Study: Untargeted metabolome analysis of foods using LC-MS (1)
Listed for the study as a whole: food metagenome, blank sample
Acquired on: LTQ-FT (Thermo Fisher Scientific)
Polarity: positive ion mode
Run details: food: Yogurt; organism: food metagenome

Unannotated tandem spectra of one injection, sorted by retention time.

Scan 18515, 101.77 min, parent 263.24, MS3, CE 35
120.9892; 3.4
135.0265; 2.8
137.1802; 4.4
147.0343; 2.8
149.1509; 2.7
161.0093; 5.2
163.2349; 7.2
165.2427; 4.3
175.1793; 5.4
179.1404; 2.5
189.1226; 5.5
203.3515; 5.7
217.3633; 4.5
245.2850; 100.0

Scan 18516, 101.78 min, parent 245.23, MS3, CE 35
94.9333; 5.3
104.6504; 17.0
107.0320; 17.6
109.1325; 16.2
119.0404; 12.6
121.0733; 10.0
123.1232; 8.3
133.1090; 48.0
135.0411; 40.1
147.1915; 45.9
149.0929; 29.9
161.0020; 62.1
163.0405; 58.3
173.1471; 5.2
175.1152; 100.0
189.2154; 97.6
203.1474; 30.5
217.1913; 22.5

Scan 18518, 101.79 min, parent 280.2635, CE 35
148.9626; 2.5
151.1201; 2.4
161.0688; 2.6
165.1193; 2.7
184.0204; 3.5
223.9798; 3.3
245.2972; 50.2
249.1794; 11.2
263.2242; 100.0

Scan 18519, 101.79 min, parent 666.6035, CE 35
397.3021; 23.2
403.0190; 27.5
473.3502; 13.8
514.3571; 28.8
521.5020; 14.4
522.7405; 61.9
539.0198; 30.0
554.3990; 25.2
599.2820; 41.9
603.2676; 44.9
606.7307; 16.4
610.2366; 22.0
612.5434; 31.1
617.1533; 95.2
618.0656; 21.3
620.7457; 22.4
630.4777; 54.7
648.2298; 100.0

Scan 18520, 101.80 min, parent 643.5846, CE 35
338.6553; 10.0
351.3196; 31.6
352.2935; 18.3
356.1348; 13.4
393.3465; 8.1
394.3453; 30.0
433.7242; 21.7
434.4868; 9.2
441.4164; 18.2
492.1929; 17.2
506.9453; 8.1
519.9310; 34.3
573.1349; 28.3
585.4603; 37.5
594.1426; 35.4
600.3452; 25.6
625.8492; 100.0
626.6343; 62.0

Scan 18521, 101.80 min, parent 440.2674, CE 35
169.0856; 5.2
238.9521; 6.0
257.2731; 7.7
271.2573; 8.3
281.3433; 5.2
337.1191; 6.6
353.4200; 6.0
367.1570; 6.4
369.9288; 5.4
373.2299; 7.2
384.2946; 10.9
387.0232; 6.2
391.1283; 5.0
404.2662; 8.5
409.3022; 12.8
421.1491; 12.7
422.3058; 100.0
423.2022; 13.9

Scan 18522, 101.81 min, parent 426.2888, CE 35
173.0668; 16.7
174.9409; 13.1
181.1718; 14.2
198.9022; 13.4
269.3148; 18.5
313.1833; 8.4
317.3615; 10.7
326.3145; 25.9
376.1523; 10.0
377.2304; 14.0
380.3412; 14.2
381.0907; 16.6
381.8645; 15.6
389.3301; 9.2
390.1902; 10.6
395.1477; 41.6
407.4760; 49.9
408.4487; 100.0

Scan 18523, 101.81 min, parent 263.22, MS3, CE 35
83.1087; 2.3
122.9631; 2.5
135.0048; 2.9
146.9430; 2.5
148.9945; 2.3
160.9615; 5.9
163.2706; 4.6
165.0713; 3.7
175.1687; 2.7
178.9643; 3.1
181.0581; 4.0
188.8683; 3.5
216.9059; 3.2
245.2048; 100.0

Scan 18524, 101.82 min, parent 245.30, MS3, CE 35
78.7353; 4.9
83.2151; 23.7
94.9992; 19.3
106.9580; 9.1
118.8487; 39.2
121.1070; 26.4
133.1297; 35.0
134.9470; 9.7
137.1280; 10.5
147.0947; 52.2
148.9223; 46.7
161.0865; 87.3
163.0675; 80.1
165.3943; 16.2
175.1602; 100.0
189.0719; 82.9
203.2440; 25.0
217.0659; 29.4

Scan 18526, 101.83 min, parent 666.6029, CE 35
349.3874; 51.0
366.2621; 47.7
480.3547; 48.5
522.4931; 68.3
573.3939; 38.6
578.6326; 49.2
581.3849; 53.2
605.4842; 41.7
609.8068; 41.4
610.5305; 100.0
617.6535; 87.5
630.5607; 53.9
631.3429; 45.5
635.6247; 42.9
647.8433; 64.7
648.7098; 69.7
649.4243; 99.7
650.1926; 41.7

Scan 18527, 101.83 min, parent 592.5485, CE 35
261.2459; 3.1
307.3035; 4.1
314.1366; 3.3
330.3950; 8.6
331.2135; 4.3
338.4104; 2.9
348.1964; 2.6
456.9812; 2.1
478.9842; 2.3
487.8632; 6.1
525.5506; 3.5
542.9062; 3.1
543.6211; 2.2
547.4975; 2.5
557.3112; 2.2
573.5984; 4.1
574.6409; 100.0
575.7249; 33.3

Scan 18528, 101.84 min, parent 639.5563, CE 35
371.3822; 30.2
373.2671; 18.4
387.0704; 22.4
389.3019; 66.9
390.4097; 34.7
407.3510; 14.3
414.3665; 10.5
430.0198; 14.1
555.6259; 10.7
581.5098; 9.4
604.9122; 11.1
605.7801; 15.5
609.4138; 16.3
611.6177; 51.8
612.5834; 43.5
621.7311; 100.0
622.6653; 67.6
623.4512; 15.3

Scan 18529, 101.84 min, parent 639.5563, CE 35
249.0802; 40.8
315.1909; 51.3
370.6612; 20.3
372.2462; 27.2
389.4715; 36.3
391.3049; 24.4
406.8297; 31.2
425.8134; 26.1
541.4863; 19.4
566.0911; 27.7
585.5300; 18.1
588.4310; 15.3
606.3434; 44.8
612.6932; 26.1
613.6303; 28.7
622.5302; 66.7
623.5665; 100.0
624.6206; 21.7

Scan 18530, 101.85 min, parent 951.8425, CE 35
327.1915; 7.6
370.7580; 4.3
403.1964; 4.9
431.2690; 9.5
432.5027; 5.5
449.3503; 4.4
477.2749; 8.2
567.4614; 4.8
701.2469; 4.6
702.4282; 7.0
787.4097; 10.1
831.3576; 28.3
835.6039; 4.3
847.5410; 3.6
852.0189; 4.2
933.7004; 6.4
935.5877; 92.8
936.8889; 100.0

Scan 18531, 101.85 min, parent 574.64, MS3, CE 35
234.3788; 5.6
238.1504; 6.9
260.4871; 5.6
304.1447; 11.9
306.5143; 6.3
312.4118; 26.8
320.2249; 32.0
321.4586; 6.3
322.3495; 35.3
347.0799; 6.9
422.4006; 7.8
462.5081; 10.3
476.3083; 8.8
518.7628; 8.5
546.2609; 18.1
555.9398; 22.6
557.6650; 13.5
558.6050; 100.0

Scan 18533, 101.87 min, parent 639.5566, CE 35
229.2611; 7.8
249.2203; 7.7
341.2433; 7.8
369.2983; 10.2
370.4111; 11.8
371.2589; 39.9
372.2847; 15.6
389.2369; 58.3
390.2095; 20.1
406.7881; 22.7
424.9083; 8.2
573.1704; 7.9
609.3083; 8.3
611.5646; 70.8
612.6860; 51.3
621.4399; 75.7
622.6226; 100.0
623.6065; 7.5

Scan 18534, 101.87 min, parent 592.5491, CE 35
330.3593; 13.0
331.3939; 2.1
574.6268; 100.0
575.7587; 20.6

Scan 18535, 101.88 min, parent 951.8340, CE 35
431.3849; 7.3
489.2339; 4.6
697.7314; 3.0
699.9963; 2.1
730.5497; 2.7
887.5992; 2.6
907.9676; 2.5
915.7520; 2.8
933.3316; 7.1
933.9485; 8.6
935.0705; 17.0
935.9390; 100.0
940.5958; 3.4

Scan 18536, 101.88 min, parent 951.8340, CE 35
329.1594; 15.4
371.3244; 4.8
431.9699; 5.1
441.1752; 4.7
450.4232; 4.7
477.4180; 9.1
505.3043; 4.4
520.8970; 10.4
684.5354; 15.0
727.6088; 10.3
831.2787; 42.8
885.0684; 7.4
890.2747; 6.3
891.6721; 5.4
899.9332; 13.5
919.4691; 15.5
935.2243; 69.2
936.7250; 100.0

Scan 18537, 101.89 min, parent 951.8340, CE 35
431.3153; 10.8
432.9631; 6.4
452.1847; 6.4
560.4732; 6.0
593.4869; 7.6
679.8663; 6.5
702.4829; 9.2
703.1627; 6.6
727.9277; 8.7
763.3731; 8.1
767.6261; 11.2
785.5649; 10.2
831.3282; 7.8
832.2391; 25.3
935.5252; 22.1
936.2047; 55.4
937.0328; 35.7
938.0332; 100.0

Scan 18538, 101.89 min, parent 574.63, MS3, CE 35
206.1073; 10.8
253.3613; 8.3
276.5214; 9.1
288.2631; 25.1
296.3226; 9.1
312.3251; 10.5
320.5431; 12.5
322.4575; 69.6
406.6846; 20.8
412.1591; 20.5
444.7717; 17.3
462.6627; 13.8
477.9455; 10.0
528.6143; 22.3
546.9199; 15.9
557.5186; 26.9
558.6512; 100.0
559.3007; 12.5

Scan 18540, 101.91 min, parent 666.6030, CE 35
385.1204; 7.5
389.3547; 9.2
469.4683; 13.0
491.0143; 8.7
495.3849; 11.6
539.8893; 9.0
554.9918; 8.3
583.8775; 10.2
593.5988; 16.5
597.4015; 25.5
604.4235; 10.3
618.5361; 11.2
625.6539; 16.0
626.5717; 8.4
631.6042; 12.0
643.0284; 10.9
648.8600; 15.2
649.7111; 100.0

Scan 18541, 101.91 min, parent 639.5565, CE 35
250.2802; 7.9
320.7679; 9.6
369.3186; 29.4
370.3190; 25.8
371.3283; 56.1
372.4025; 28.4
388.3116; 12.7
389.3470; 25.7
390.2598; 54.0
452.2936; 8.9
533.6693; 14.3
573.4778; 15.0
591.6080; 7.9
611.5316; 69.8
612.5262; 28.3
621.5984; 68.1
622.4271; 100.0
623.4586; 18.4

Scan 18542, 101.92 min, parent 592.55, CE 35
543.2525; 2.3
574.6807; 100.0
575.7655; 25.1
577.7901; 2.0

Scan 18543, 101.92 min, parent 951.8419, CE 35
367.2681; 5.0
431.1879; 17.1
447.3755; 4.9
463.0273; 4.9
477.3099; 10.5
521.2649; 3.9
532.5061; 3.7
549.3597; 4.0
621.5903; 3.5
655.2758; 7.8
683.5571; 7.0
697.3150; 15.5
698.5246; 5.6
727.0056; 4.4
741.5519; 4.4
831.4030; 28.0
935.4393; 97.1
936.8511; 100.0

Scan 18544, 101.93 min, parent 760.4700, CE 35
373.2208; 6.8
397.2069; 2.5
419.3597; 2.3
447.3648; 2.3
531.2586; 2.7
593.3093; 2.7
611.2797; 3.7
613.4355; 2.7
639.3914; 16.8
677.3578; 2.6
699.3074; 6.7
714.6404; 2.6
725.1058; 4.4
725.8004; 2.2
741.4807; 2.8
742.6164; 15.7
743.3304; 100.0

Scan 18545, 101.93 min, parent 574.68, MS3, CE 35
210.1924; 6.4
221.4648; 2.8
285.4726; 2.4
292.7563; 4.0
302.3295; 3.5
304.2938; 7.8
306.2626; 3.2
320.0521; 3.5
322.3746; 36.4
323.2552; 2.8
351.9429; 8.3
366.4684; 3.7
391.4890; 4.6
392.5890; 10.6
491.2201; 3.3
556.2874; 7.3
558.7225; 100.0
559.8826; 3.7

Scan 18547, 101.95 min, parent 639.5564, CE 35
220.9711; 5.6
327.2933; 6.3
341.2482; 3.6
369.0137; 8.8
371.2613; 32.9
373.4552; 5.0
387.2859; 4.7
389.2395; 49.1
390.7099; 3.7
406.8669; 7.7
416.4138; 4.0
575.8503; 3.7
583.1205; 5.9
603.5225; 7.9
608.2210; 11.9
611.5554; 67.8
620.6108; 3.9
621.5860; 100.0

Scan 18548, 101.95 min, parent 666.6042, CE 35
341.1692; 8.2
369.4509; 6.7
388.3544; 6.3
407.2332; 6.6
467.7118; 10.8
469.6750; 7.8
503.3163; 6.2
545.3237; 11.4
549.6054; 10.4
568.3942; 6.2
573.1711; 7.6
579.7916; 6.3
589.5956; 12.0
605.6342; 8.0
609.7985; 6.7
639.4573; 13.3
649.5974; 100.0
650.8869; 8.4

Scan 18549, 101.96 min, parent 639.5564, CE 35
209.2032; 16.0
323.2646; 20.3
341.2540; 24.8
344.0261; 12.0
369.2643; 14.5
372.3851; 17.7
373.4499; 28.6
389.2675; 20.0
390.3312; 17.9
487.1758; 13.4
595.2757; 21.2
596.6063; 12.6
606.8766; 20.4
612.4562; 70.4
613.5368; 59.4
622.5627; 39.4
623.4587; 100.0
624.4090; 53.9

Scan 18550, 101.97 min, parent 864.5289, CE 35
353.1524; 6.5
373.0573; 5.3
459.4274; 8.1
477.5113; 24.0
507.4780; 6.8
608.1119; 6.5
611.1503; 8.1
612.0063; 5.5
639.4292; 8.1
699.2867; 11.4
743.3927; 100.0
759.4085; 5.8
801.6129; 5.8
804.6213; 7.4
814.5137; 7.6
845.3505; 4.9
846.6495; 29.5
847.4510; 83.5

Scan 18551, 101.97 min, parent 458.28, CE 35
178.9805; 21.4
187.1604; 21.3
205.1037; 23.6
259.0605; 10.7
370.8555; 25.2
381.0728; 10.8
407.2066; 17.6
408.3880; 14.1
409.1493; 20.5
412.2161; 10.2
413.0490; 11.1
423.3494; 14.1
426.2921; 22.9
427.2702; 33.9
439.2454; 100.0
440.0542; 77.4
440.6585; 59.3
441.3238; 94.5

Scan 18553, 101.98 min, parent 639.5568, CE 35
301.1564; 11.0
344.2991; 12.8
359.3024; 9.6
369.3129; 48.0
371.2036; 48.9
387.0768; 10.5
389.2446; 100.0
407.1978; 33.6
427.2952; 12.0
461.5143; 17.5
481.2582; 15.8
544.7597; 10.2
569.7094; 13.1
584.9653; 11.9
597.6449; 11.9
611.4724; 76.9
621.0816; 64.0
621.7071; 81.8

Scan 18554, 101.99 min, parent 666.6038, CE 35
320.3016; 13.5
337.2737; 10.5
340.2340; 8.2
365.1543; 10.2
374.2697; 18.8
389.6675; 7.9
400.8058; 15.1
407.1692; 12.4
409.3277; 9.8
415.1885; 10.2
436.4655; 9.0
538.5007; 8.2
584.2590; 8.1
597.3736; 24.4
625.4608; 15.4
626.4485; 13.9
630.6511; 10.2
649.7081; 100.0

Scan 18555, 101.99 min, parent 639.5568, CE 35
270.1633; 13.5
369.3687; 31.4
371.2894; 34.8
373.3207; 18.7
375.1871; 18.4
389.4730; 24.1
390.4114; 45.7
408.2457; 19.5
408.8993; 31.9
515.4570; 14.7
553.3301; 56.1
592.5282; 31.8
595.7499; 22.6
606.3708; 47.2
613.5092; 29.3
622.5811; 54.2
623.5843; 100.0
624.5775; 29.3

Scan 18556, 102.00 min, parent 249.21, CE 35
95.0536; 2.1
114.9641; 28.5
116.8728; 8.3
172.9426; 100.0
174.9572; 9.4
193.1126; 3.5
230.9666; 11.8

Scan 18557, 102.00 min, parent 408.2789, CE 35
138.9565; 2.5
157.0005; 2.4
194.9419; 3.6
197.0061; 2.6
229.2517; 2.2
249.2007; 3.0
285.0687; 2.8
286.8809; 4.7
301.8791; 5.0
311.2888; 2.7
319.2395; 3.3
331.8966; 2.7
336.9014; 3.1
359.1349; 6.3
377.2251; 100.0
380.4276; 2.6
390.2586; 24.8
391.1557; 7.6

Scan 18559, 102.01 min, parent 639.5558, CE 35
249.2081; 11.5
315.7095; 8.1
369.3026; 16.2
371.3797; 27.5
373.1513; 9.3
389.2751; 47.1
397.1174; 5.6
406.7868; 9.3
467.3569; 6.5
519.3177; 8.6
533.5894; 5.6
539.7695; 7.5
551.0416; 6.1
582.1841; 7.0
583.3782; 6.2
598.7834; 5.8
611.5350; 30.4
621.5233; 100.0

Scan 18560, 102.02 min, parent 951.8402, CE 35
430.8245; 3.5
431.4365; 5.7
449.4274; 2.0
639.6563; 2.4
682.0829; 2.0
695.5917; 2.4
697.7363; 2.5
764.9355; 2.3
771.0351; 3.2
779.4059; 3.9
878.2520; 2.9
921.4698; 4.3
933.5901; 3.2
935.8760; 100.0

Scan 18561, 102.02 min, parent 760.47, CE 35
269.1171; 2.3
287.2466; 2.9
373.3741; 4.4
403.2641; 2.3
417.2571; 2.9
445.4139; 4.5
491.5677; 3.5
551.5976; 3.6
593.0051; 6.0
639.4470; 16.6
655.6204; 2.3
699.3362; 5.8
708.8971; 4.7
713.4130; 2.3
729.5452; 8.8
741.8071; 5.3
742.4517; 2.3
743.2513; 100.0

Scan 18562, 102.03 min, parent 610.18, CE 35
221.1460; 6.0
250.9198; 3.9
266.9570; 9.2
281.0488; 6.1
322.0281; 2.1
327.2457; 6.8
353.7881; 2.1
355.1086; 100.0
370.9539; 6.1
372.3760; 2.1
435.2466; 3.0
465.4704; 2.1
503.5200; 2.1
573.7118; 3.7
577.0257; 3.8
578.2195; 2.5
591.5716; 40.9
592.6392; 12.7

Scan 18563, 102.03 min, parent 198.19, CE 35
68.9653; 17.9
80.9943; 18.6
82.9692; 100.0
85.9427; 20.0
93.0524; 36.9
94.9938; 37.8
97.0019; 56.5
99.9099; 21.7
106.9994; 43.8
111.0744; 19.0
114.0132; 21.0
121.0165; 45.8
124.9923; 23.0
128.0955; 21.1
141.9129; 17.4
156.0419; 26.0
163.0777; 19.6
180.1498; 46.7

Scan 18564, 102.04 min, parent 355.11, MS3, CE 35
267.0603; 100.0
284.9818; 13.5
339.0873; 3.0

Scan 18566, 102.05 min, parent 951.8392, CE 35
430.9993; 13.0
439.1290; 2.6
493.4456; 4.7
639.6290; 3.8
667.2723; 3.0
681.7603; 4.0
697.4771; 10.2
701.4709; 11.2
752.7467; 3.4
835.6592; 3.7
890.8218; 4.4
898.6536; 2.6
901.5248; 4.9
902.8415; 4.4
908.0407; 3.3
917.6573; 4.1
933.7524; 7.5
935.9853; 100.0

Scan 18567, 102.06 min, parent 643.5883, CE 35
288.1420; 15.7
327.3449; 6.2
372.3668; 10.7
399.1083; 5.9
452.4080; 7.1
468.9155; 12.7
477.2127; 8.3
523.2273; 58.3
552.4999; 6.0
556.2182; 13.8
559.2320; 6.9
566.6107; 10.2
577.7767; 7.1
585.6487; 14.5
586.9583; 8.6
609.4708; 10.7
626.6508; 81.4
627.3345; 100.0

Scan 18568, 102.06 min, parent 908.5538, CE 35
327.2062; 5.0
329.4004; 3.4
341.4217; 3.6
360.3073; 5.8
417.2642; 4.1
567.5770; 5.8
595.2945; 7.6
640.1371; 4.6
641.8283; 5.4
655.2756; 9.1
739.5759; 8.6
787.4123; 38.2
794.5384; 6.0
803.1982; 4.0
820.6044; 5.5
822.0359; 3.4
838.8774; 4.5
891.2757; 100.0

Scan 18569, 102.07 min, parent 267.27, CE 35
81.0011; 7.9
95.0568; 11.1
97.0042; 9.1
109.0211; 21.2
110.9988; 10.9
123.0025; 16.4
125.0358; 5.3
137.0396; 5.0
151.0462; 10.5
153.0322; 6.2
165.0403; 13.8
185.0980; 8.2
193.1156; 3.5
223.1445; 3.5
230.8671; 5.8
249.2096; 100.0
251.0312; 3.5
252.2384; 3.5

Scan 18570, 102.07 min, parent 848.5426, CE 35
313.1576; 14.3
324.2555; 7.0
401.1342; 5.0
478.1637; 3.7
517.0327; 4.2
637.1170; 8.2
655.3557; 4.7
699.2930; 6.0
727.3240; 5.4
743.4372; 9.0
744.4769; 7.3
788.2653; 4.5
801.6397; 6.0
816.9753; 7.7
819.0544; 3.6
829.4909; 5.2
831.1636; 100.0
831.9419; 4.4

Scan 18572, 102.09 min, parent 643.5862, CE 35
339.0713; 10.2
362.1438; 15.4
363.2869; 8.1
372.1974; 6.7
391.2092; 6.7
481.1378; 8.6
523.2020; 66.0
557.8913; 7.5
563.4046; 9.8
573.9117; 10.7
577.3462; 21.7
591.3160; 11.1
595.3101; 36.7
600.2927; 9.2
609.3386; 19.9
616.6452; 16.7
626.3182; 9.4
627.2938; 100.0

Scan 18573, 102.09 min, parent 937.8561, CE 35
373.3598; 4.2
405.1487; 2.3
431.2997; 8.0
441.2018; 5.0
451.9166; 4.0
479.4681; 8.7
492.2061; 2.4
625.4450; 100.0
642.9089; 25.3
643.8250; 4.5
659.1223; 7.0
678.5014; 15.2
849.6685; 6.8
862.6237; 6.7
863.9767; 7.3
919.6697; 42.7
920.4155; 19.6

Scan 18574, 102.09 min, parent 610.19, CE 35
221.1282; 5.2
267.0789; 12.2
281.2470; 4.2
285.0312; 2.3
327.3704; 9.6
355.1727; 100.0
371.1090; 6.4
463.4029; 3.2
464.5575; 2.8
477.5159; 4.0
519.4122; 2.3
591.5105; 20.0
592.4221; 3.9

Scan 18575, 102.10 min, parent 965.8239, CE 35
339.2267; 13.4
431.2093; 18.6
441.4911; 19.5
448.5371; 10.5
453.2441; 13.6
491.1778; 11.7
571.3529; 9.9
683.2601; 10.7
695.6407; 14.9
709.5850; 11.3
737.6138; 33.6
739.4608; 29.6
764.9601; 9.8
797.8994; 9.2
821.9384; 9.9
947.5605; 40.6
948.3521; 31.2
949.8203; 100.0

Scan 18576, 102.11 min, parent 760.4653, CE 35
353.3404; 12.7
390.3861; 16.1
403.4901; 18.6
445.2294; 16.2
547.2932; 10.5
551.5186; 8.7
609.4274; 22.9
637.2249; 14.3
638.6051; 14.8
639.4709; 19.7
678.5168; 11.3
681.6252; 8.8
699.2006; 21.8
724.3365; 14.0
725.6559; 9.2
741.3734; 15.7
742.5549; 100.0
743.3942; 97.9

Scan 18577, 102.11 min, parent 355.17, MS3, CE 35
266.9775; 100.0
285.0983; 22.2
338.9843; 7.7

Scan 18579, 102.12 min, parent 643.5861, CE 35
283.2714; 6.8
337.6556; 5.2
390.1891; 5.3
411.2817; 5.4
438.9697; 6.0
463.5523; 9.0
507.6810; 9.4
512.8896; 6.8
523.2779; 37.8
573.6171; 7.0
574.4918; 11.2
577.3360; 11.7
595.3566; 9.3
609.1722; 10.9
613.1829; 12.3
626.6082; 49.0
627.4289; 100.0
635.4216; 6.3

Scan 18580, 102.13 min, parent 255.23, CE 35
142.9822; 3.7
149.0859; 3.1
153.1203; 3.8
157.0661; 3.1
171.1138; 8.0
185.0996; 5.1
199.1738; 3.3
219.2630; 17.6
237.1477; 100.0

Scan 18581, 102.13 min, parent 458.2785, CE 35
137.0221; 8.0
205.0529; 18.9
207.1526; 40.2
367.8384; 8.7
371.3984; 7.9
385.3964; 9.5
398.7013; 8.1
408.3522; 20.8
409.2767; 47.2
422.4780; 18.6
423.2852; 8.1
426.2288; 46.4
427.2730; 25.8
429.4914; 12.0
433.0450; 8.6
439.4923; 62.3
440.3554; 100.0
441.1104; 35.6

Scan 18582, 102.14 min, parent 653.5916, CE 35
201.0778; 12.0
323.1290; 23.6
383.3564; 12.4
385.3059; 10.4
389.4269; 10.1
401.2983; 22.5
407.0166; 20.3
425.3979; 10.9
443.3691; 28.0
473.5400; 12.4
495.5594; 45.5
513.0419; 8.6
550.3668; 10.7
551.1561; 11.3
579.8571; 11.4
599.6566; 34.4
603.8315; 22.0
635.5472; 100.0

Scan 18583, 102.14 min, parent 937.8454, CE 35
864.0316; 100.0

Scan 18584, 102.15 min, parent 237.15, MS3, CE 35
94.9647; 4.5
109.3355; 3.2
123.0051; 6.8
135.0401; 8.4
139.0703; 2.1
148.9874; 6.1
163.0985; 9.8
166.9690; 2.3
177.1443; 2.5
219.2246; 100.0
